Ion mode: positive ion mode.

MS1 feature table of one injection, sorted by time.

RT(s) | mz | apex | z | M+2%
862 | 141.987 | 4.5e1 | - | -
862 | 536.489 | 1.2e1 | - | -
863 | 111.523 | 5.9e1 | - | -
863 | 140.995 | 4.2e1 | - | -
863 | 478.411 | 1.4e1 | - | -
864 | 399.279 | 1.6e1 | - | -
864 | 271.086 | 2.7e1 | - | -
864 | 548.473 | 1.3e1 | - | -
865 | 243.878 | 5.5e1 | - | -
865 | 186.978 | 3.3e1 | - | -
865 | 110.024 | 1.8e1 | - | -
865 | 580.527 | 1.4e1 | - | -
865 | 624.599 | 1.3e1 | - | -
866 | 158.963 | 1.3e1 | - | -
866 | 483.241 | 4.4e1 | - | -
866 | 115.973 | 2.5e1 | - | -
866 | 468.427 | 1.6e1 | - | -
866 | 534.455 | 1.6e1 | - | -
866 | 648.579 | 1.3e1 | - | -
867 | 112.521 | 3.3e1 | - | -
867 | 110.021 | 1.5e1 | - | -
867 | 778.496 | 1.4e1 | - | -
868 | 223.978 | 2.1e1 | - | -
868 | 467.243 | 3.1e1 | - | -
868 | 284.904 | 2.2e1 | - | -
868 | 537.154 | 1.8e1 | - | -
869 | 578.158 | 2.0e1 | - | -
869 | 538.475 | 1.9e1 | - | -
869 | 536.152 | 1.8e1 | - | -
869 | 594.546 | 1.4e1 | - | -
870 | 352.303 | 5.4e1 | - | -
870 | 367.169 | 4.9e1 | - | -
870 | 313.260 | 2.0e1 | - | -
870 | 576.504 | 1.8e1 | - | -
870 | 640.090 | 1.4e1 | - | -
870 | 522.455 | 1.3e1 | - | -
870 | 506.224 | 6.6e1 | - | -
870 | 620.547 | 1.4e1 | - | -
870 | 101.511 | 1.3e1 | - | -
871 | 483.235 | 4.6e1 | - | -
871 | 113.019 | 3.8e1 | - | -
871 | 966.464 | 2.4e1 | - | -
871 | 536.473 | 1.7e1 | - | -
872 | 540.154 | 6.0e1 | - | -
872 | 243.876 | 4.1e1 | - | -
872 | 502.197 | 1.4e1 | - | -
872 | 987.426 | 3.5e1 | - | -
872 | 590.531 | 1.7e1 | - | -
873 | 483.244 | 5.7e1 | - | -
873 | 271.084 | 5.3e1 | - | -
873 | 140.998 | 3.9e1 | - | -
873 | 511.198 | 1.9e1 | - | -
873 | 272.079 | 1.4e1 | - | -
873 | 502.187 | 1.4e1 | - | -
873 | 449.230 | 3.9e1 | - | -
874 | 511.180 | 1.9e1 | - | -
874 | 596.548 | 1.7e1 | - | -
874 | 965.454 | 5.2e1 | - | -
874 | 312.248 | 4.3e1 | - | -
874 | 115.969 | 2.7e1 | - | -
874 | 520.454 | 1.3e1 | - | -
875 | 685.076 | 2.7e1 | - | -
875 | 613.162 | 2.4e1 | - | -
875 | 562.495 | 1.6e1 | - | -
875 | 580.155 | 1.5e1 | - | -
876 | 112.523 | 2.9e1 | - | -
876 | 538.488 | 2.5e1 | - | -
876 | 594.560 | 2.3e1 | - | -
876 | 687.079 | 1.8e1 | - | -
876 | 138.973 | 1.3e1 | - | -
877 | 141.985 | 4.3e1 | - | -
877 | 1021.367 | 2.6e1 | - | -
877 | 512.190 | 1.8e1 | - | -
877 | 1022.348 | 1.7e1 | - | -
877 | 550.499 | 1.6e1 | - | -
877 | 337.259 | 1.7e1 | - | -
878 | 290.594 | 3.8e1 | - | -
878 | 142.992 | 2.1e1 | - | -
878 | 115.964 | 1.6e1 | - | -
878 | 590.522 | 1.6e1 | - | -
878 | 546.468 | 1.5e1 | - | -
878 | 352.303 | 4.3e1 | - | -
878 | 321.180 | 2.3e1 | - | -
878 | 144.981 | 1.6e1 | - | -
879 | 540.154 | 5.5e1 | - | -
879 | 145.952 | 2.5e1 | - | -
879 | 367.603 | 5.6e1 | - | -
879 | 724.310 | 4.7e1 | 1 | -
879 | 433.215 | 1.4e1 | - | -
880 | 636.246 | 7.2e1 | - | -
880 | 721.321 | 5.3e1 | - | -
880 | 668.300 | 4.3e1 | - | -
880 | 186.976 | 3.8e1 | - | -
880 | 542.167 | 2.9e1 | - | -
880 | 368.602 | 2.7e1 | - | -
880 | 494.440 | 1.9e1 | - | -
880 | 674.608 | 1.7e1 | - | -
880 | 165.993 | 1.5e1 | - | -
880 | 741.167 | 1.4e1 | - | -
880 | 738.325 | 7.3e1 | - | -
880 | 588.194 | 4.3e1 | - | -
880 | 388.117 | 4.1e1 | - | -
880 | 245.870 | 1.8e1 | - | -
880 | 360.099 | 1.7e1 | - | -
880 | 518.428 | 1.3e1 | - | -
880 | 553.522 | 1.2e1 | - | -
881 | 483.235 | 4.4e1 | - | -
881 | 967.471 | 3.2e1 | - | -
881 | 640.279 | 2.6e1 | - | -
881 | 578.141 | 2.4e1 | - | -
881 | 291.595 | 2.3e1 | - | -
881 | 731.378 | 5.5e1 | - | -
882 | 608.554 | 2.1e1 | - | -
883 | 506.439 | 2.3e1 | - | -
883 | 1021.349 | 1.7e1 | - | -
883 | 314.259 | 6.9e1 | - | -
883 | 101.075 | 3.1e1 | - | -
883 | 290.599 | 2.4e1 | - | -
884 | 140.995 | 4.6e1 | - | -
884 | 141.988 | 3.2e1 | - | -
884 | 991.452 | 1.4e1 | - | -
884 | 689.094 | 1.3e1 | - | -
884 | 543.148 | 3.6e1 | - | -
884 | 291.600 | 2.2e1 | - | -
884 | 550.497 | 1.9e1 | - | -
884 | 767.378 | 1.8e1 | - | -
884 | 526.503 | 1.8e1 | - | -
886 | 182.962 | 3.5e1 | - | -
886 | 245.873 | 3.3e1 | - | -
886 | 633.556 | 1.5e1 | - | -
886 | 537.471 | 1.2e1 | - | -
886 | 540.150 | 3.6e1 | - | -
886 | 606.557 | 2.2e1 | - | -
886 | 532.453 | 2.1e1 | - | -
887 | 546.466 | 1.9e1 | - | -
887 | 656.554 | 1.8e1 | - | -
887 | 518.441 | 1.5e1 | - | -
887 | 562.491 | 1.5e1 | - | -
887 | 449.233 | 6.1e1 | - | -
887 | 731.380 | 4.3e1 | 1 | -
887 | 564.509 | 2.0e1 | - | -
887 | 646.569 | 2.0e1 | - | -
888 | 543.163 | 4.9e1 | - | -
888 | 580.535 | 3.1e1 | - | -
888 | 186.977 | 3.0e1 | - | -
888 | 582.547 | 2.3e1 | - | -
888 | 687.086 | 2.7e1 | - | -
888 | 509.240 | 2.1e1 | - | -
888 | 518.430 | 1.3e1 | - | -
888 | 676.624 | 1.3e1 | - | -
889 | 145.956 | 2.8e1 | - | -
889 | 291.603 | 2.5e1 | - | -
889 | 548.473 | 2.3e1 | - | -
889 | 526.495 | 1.9e1 | - | -
889 | 483.243 | 1.8e1 | - | -
889 | 607.539 | 1.6e1 | - | -
889 | 286.892 | 1.3e1 | - | -
889 | 610.594 | 1.8e1 | - | -
889 | 660.596 | 1.8e1 | - | -
889 | 580.191 | 1.3e1 | - | -
890 | 564.500 | 2.8e1 | - | -
890 | 634.581 | 2.6e1 | - | -
890 | 223.982 | 2.5e1 | - | -
890 | 554.514 | 2.4e1 | - | -
890 | 492.422 | 2.1e1 | - | -
890 | 115.972 | 2.1e1 | - | -
890 | 596.565 | 1.7e1 | - | -
890 | 114.017 | 1.5e1 | - | -
890 | 241.881 | 1.4e1 | - | -
890 | 651.609 | 1.2e1 | - | -
890 | 539.149 | 5.0e1 | - | -
890 | 684.086 | 2.0e1 | - | -
890 | 606.563 | 2.0e1 | - | -
890 | 560.464 | 1.9e1 | - | -
890 | 117.961 | 1.6e1 | - | -
890 | 490.409 | 1.5e1 | - | -
890 | 658.572 | 1.5e1 | - | -
891 | 485.256 | 6.8e1 | 1 | -
891 | 594.555 | 2.7e1 | - | -
891 | 480.419 | 2.1e1 | - | -
891 | 315.273 | 2.1e1 | - | -
891 | 338.322 | 1.6e1 | - | -
892 | 141.980 | 5.7e1 | - | -
892 | 449.242 | 5.5e1 | - | -
892 | 660.585 | 1.7e1 | - | -
892 | 992.455 | 1.2e1 | - | -
892 | 142.995 | 2.2e1 | - | -
892 | 158.963 | 1.8e1 | - | -
892 | 690.629 | 1.4e1 | - | -
893 | 101.075 | 3.2e1 | - | -
893 | 498.464 | 2.3e1 | - | -
893 | 639.082 | 1.9e1 | - | -
893 | 647.566 | 1.6e1 | - | -
893 | 662.607 | 1.4e1 | - | -
893 | 186.975 | 5.4e1 | - | -
893 | 767.403 | 3.1e1 | - | -
893 | 582.192 | 2.9e1 | - | -
893 | 590.507 | 2.7e1 | - | -
893 | 244.881 | 1.6e1 | - | -
893 | 658.591 | 1.5e1 | - | -
893 | 563.490 | 1.4e1 | - | -
893 | 593.533 | 1.4e1 | - | -
894 | 524.482 | 3.3e1 | - | -
894 | 650.601 | 2.2e1 | - | -
894 | 486.271 | 1.6e1 | - | -
895 | 604.539 | 2.8e1 | - | -
895 | 509.247 | 2.3e1 | - | -
895 | 567.521 | 1.8e1 | - | -
895 | 689.087 | 1.7e1 | - | -
895 | 970.468 | 1.6e1 | - | -
895 | 686.462 | 1.4e1 | - | -
895 | 302.965 | 7.0e1 | - | -
895 | 602.524 | 1.9e1 | - | -
895 | 313.899 | 1.4e1 | - | -
896 | 245.876 | 3.2e1 | - | -
896 | 532.449 | 2.8e1 | - | -
896 | 618.555 | 2.5e1 | - | -
896 | 526.506 | 2.2e1 | - | -
896 | 524.473 | 2.7e1 | - | -
896 | 606.557 | 2.5e1 | - | -
896 | 638.600 | 2.0e1 | - | -
896 | 589.515 | 1.4e1 | - | -
897 | 508.448 | 4.3e1 | - | -
897 | 564.497 | 2.9e1 | - | -
897 | 576.505 | 2.8e1 | - | -
897 | 588.498 | 2.5e1 | - | -
897 | 492.412 | 2.2e1 | - | -
897 | 256.907 | 1.5e1 | - | -
897 | 709.061 | 1.5e1 | - | -
897 | 534.469 | 3.1e1 | - | -
897 | 304.963 | 2.9e1 | - | -
897 | 537.475 | 2.6e1 | - | -
897 | 622.576 | 2.6e1 | - | -
897 | 582.546 | 2.2e1 | - | -
897 | 662.588 | 1.9e1 | - | -
897 | 609.572 | 1.8e1 | - | -
897 | 453.756 | 1.8e1 | - | -
898 | 485.250 | 6.0e1 | - | -
898 | 590.512 | 2.5e1 | - | -
898 | 692.619 | 1.6e1 | - | -
898 | 141.984 | 7.8e1 | - | -
898 | 142.994 | 3.0e1 | - | -
898 | 498.471 | 2.3e1 | - | -
898 | 239.231 | 1.7e1 | - | -
899 | 596.558 | 2.3e1 | - | -
899 | 449.238 | 6.2e1 | - | -
899 | 263.225 | 5.4e1 | - | -
899 | 282.270 | 5.0e1 | - | -
899 | 355.327 | 4.8e1 | - | -
899 | 115.971 | 4.7e1 | - | -
899 | 542.167 | 4.3e1 | - | -
899 | 447.224 | 3.7e1 | - | -
899 | 532.439 | 2.8e1 | - | -
900 | 263.229 | 5.6e1 | - | -
900 | 617.522 | 1.8e1 | - | -
900 | 564.517 | 3.8e1 | 1 | -
900 | 552.510 | 3.6e1 | - | -
900 | 335.154 | 3.4e1 | - | -
900 | 540.512 | 2.8e1 | - | -
900 | 767.387 | 2.7e1 | - | -
900 | 642.427 | 2.3e1 | - | -
900 | 628.528 | 1.6e1 | - | -
900 | 928.155 | 1.4e1 | - | -
901 | 144.982 | 4.1e1 | - | -
901 | 510.454 | 4.0e1 | - | -
901 | 512.485 | 3.3e1 | - | -
901 | 641.084 | 3.0e1 | - | -
901 | 646.575 | 2.7e1 | - | -
901 | 662.607 | 2.6e1 | - | -
901 | 506.446 | 2.4e1 | - | -
901 | 486.252 | 2.4e1 | - | -
901 | 399.370 | 2.1e1 | - | -
901 | 437.066 | 1.6e1 | - | -
901 | 283.254 | 1.3e1 | - | -
901 | 558.454 | 1.3e1 | - | -
901 | 539.170 | 4.7e1 | - | -
901 | 560.465 | 2.8e1 | - | -
901 | 291.602 | 2.0e1 | - | -
901 | 623.560 | 1.9e1 | - | -
901 | 716.145 | 1.3e1 | - | -
902 | 142.989 | 3.4e1 | - | -
902 | 554.389 | 3.1e1 | - | -
902 | 634.583 | 3.0e1 | - | -
902 | 526.489 | 2.8e1 | - | -
902 | 644.567 | 2.1e1 | - | -
902 | 167.988 | 1.8e1 | - | -
902 | 542.172 | 4.3e1 | - | -
902 | 568.539 | 3.0e1 | - | -
902 | 735.430 | 2.6e1 | - | -
902 | 588.508 | 2.5e1 | - | -
902 | 533.458 | 1.7e1 | - | -
903 | 245.873 | 4.4e1 | - | -
903 | 524.483 | 3.7e1 | - | -
903 | 594.542 | 3.5e1 | - | -
903 | 598.409 | 3.4e1 | - | -
903 | 605.542 | 1.8e1 | - | -
903 | 688.617 | 1.7e1 | - | -
903 | 709.056 | 1.5e1 | - | -
903 | 683.115 | 1.3e1 | - | -
903 | 567.528 | 1.2e1 | - | -
903 | 145.956 | 5.1e1 | - | -
903 | 538.485 | 3.6e1 | - | -
903 | 523.457 | 1.7e1 | - | -
903 | 702.633 | 1.5e1 | - | -
903 | 102.511 | 1.4e1 | - | -
904 | 484.451 | 2.0e1 | - | -
904 | 586.483 | 1.6e1 | - | -
904 | 715.154 | 1.6e1 | - | -
904 | 664.628 | 1.4e1 | - | -
904 | 768.386 | 1.3e1 | - | -
904 | 186.980 | 6.1e1 | - | -
904 | 546.472 | 3.2e1 | - | -
904 | 674.593 | 2.4e1 | - | -
904 | 992.447 | 2.2e1 | - | -
904 | 584.176 | 1.6e1 | - | -
904 | 1025.393 | 1.3e1 | - | -
905 | 580.537 | 3.6e1 | - | -
905 | 492.425 | 2.6e1 | - | -
905 | 730.469 | 1.5e1 | - | -
905 | 182.961 | 5.9e1 | - | -
905 | 576.502 | 3.1e1 | - | -
905 | 602.527 | 2.8e1 | - | -
905 | 603.365 | 2.7e1 | - | -
905 | 465.227 | 2.1e1 | - | -
905 | 531.222 | 2.0e1 | - | -
906 | 543.160 | 5.8e1 | - | -
906 | 223.985 | 4.1e1 | - | -
906 | 604.526 | 3.8e1 | - | -
906 | 482.449 | 2.3e1 | - | -
906 | 545.170 | 1.6e1 | - | -
906 | 314.261 | 7.2e1 | - | -
906 | 549.476 | 2.2e1 | - | -
906 | 486.271 | 1.6e1 | - | -
907 | 165.990 | 4.8e1 | - | -
907 | 482.439 | 2.5e1 | - | -
907 | 609.565 | 2.2e1 | - | -
907 | 146.982 | 2.2e1 | - | -
907 | 559.344 | 4.5e1 | - | -
907 | 284.899 | 4.1e1 | - | -
907 | 568.529 | 3.0e1 | - | -
908 | 223.980 | 4.2e1 | - | -
908 | 496.453 | 3.1e1 | - | -
908 | 145.954 | 5.7e1 | - | -
908 | 552.510 | 4.5e1 | 1 | -
908 | 554.388 | 4.1e1 | - | -
908 | 465.230 | 2.0e1 | - | -
908 | 711.089 | 1.2e1 | - | -
909 | 100.016 | 7.0e1 | - | -
909 | 646.578 | 3.2e1 | - | -
909 | 468.423 | 2.0e1 | - | -
909 | 125.974 | 1.3e1 | - | -
909 | 538.493 | 5.0e1 | - | -
909 | 593.533 | 2.7e1 | - | -
909 | 676.610 | 2.2e1 | - | -
909 | 664.622 | 2.2e1 | - | -
909 | 565.497 | 2.2e1 | - | -
909 | 628.521 | 1.6e1 | - | -
910 | 485.248 | 4.6e1 | - | -
910 | 520.451 | 4.1e1 | - | -
910 | 100.963 | 2.5e1 | - | -
910 | 156.989 | 1.9e1 | - | -
910 | 615.524 | 1.6e1 | - | -
910 | 643.067 | 1.4e1 | - | -
910 | 542.524 | 1.4e1 | - | -
910 | 536.487 | 5.0e1 | - | -
910 | 524.474 | 4.3e1 | - | -
910 | 540.506 | 4.1e1 | - | -
910 | 576.513 | 3.7e1 | - | -
910 | 616.529 | 3.5e1 | - | -
910 | 582.542 | 3.4e1 | - | -
910 | 581.545 | 2.6e1 | - | -
910 | 630.544 | 2.2e1 | - | -
910 | 686.603 | 1.9e1 | - | -
910 | 645.548 | 1.4e1 | - | -
910 | 659.568 | 1.3e1 | - | -
911 | 562.488 | 4.1e1 | - | -
911 | 138.980 | 3.3e1 | - | -
911 | 110.022 | 3.0e1 | - | -
911 | 660.589 | 2.9e1 | - | -
911 | 674.609 | 2.4e1 | - | -
911 | 544.167 | 1.9e1 | - | -
911 | 158.962 | 1.7e1 | - | -
911 | 113.519 | 1.6e1 | - | -
911 | 115.969 | 6.0e1 | - | -
911 | 471.298 | 5.4e1 | - | -
911 | 515.320 | 5.2e1 | - | -
911 | 539.162 | 3.7e1 | - | -
911 | 482.428 | 2.7e1 | - | -
911 | 509.464 | 2.5e1 | - | -
911 | 598.583 | 1.8e1 | - | -
912 | 622.579 | 4.1e1 | - | -
912 | 485.260 | 3.7e1 | - | -
912 | 588.502 | 3.4e1 | - | -
912 | 117.967 | 2.7e1 | - | -
912 | 114.017 | 2.5e1 | - | -
912 | 544.454 | 1.5e1 | - | -
912 | 506.436 | 2.7e1 | - | -
912 | 605.536 | 2.4e1 | - | -
912 | 614.508 | 2.3e1 | - | -
912 | 480.412 | 2.0e1 | - | -
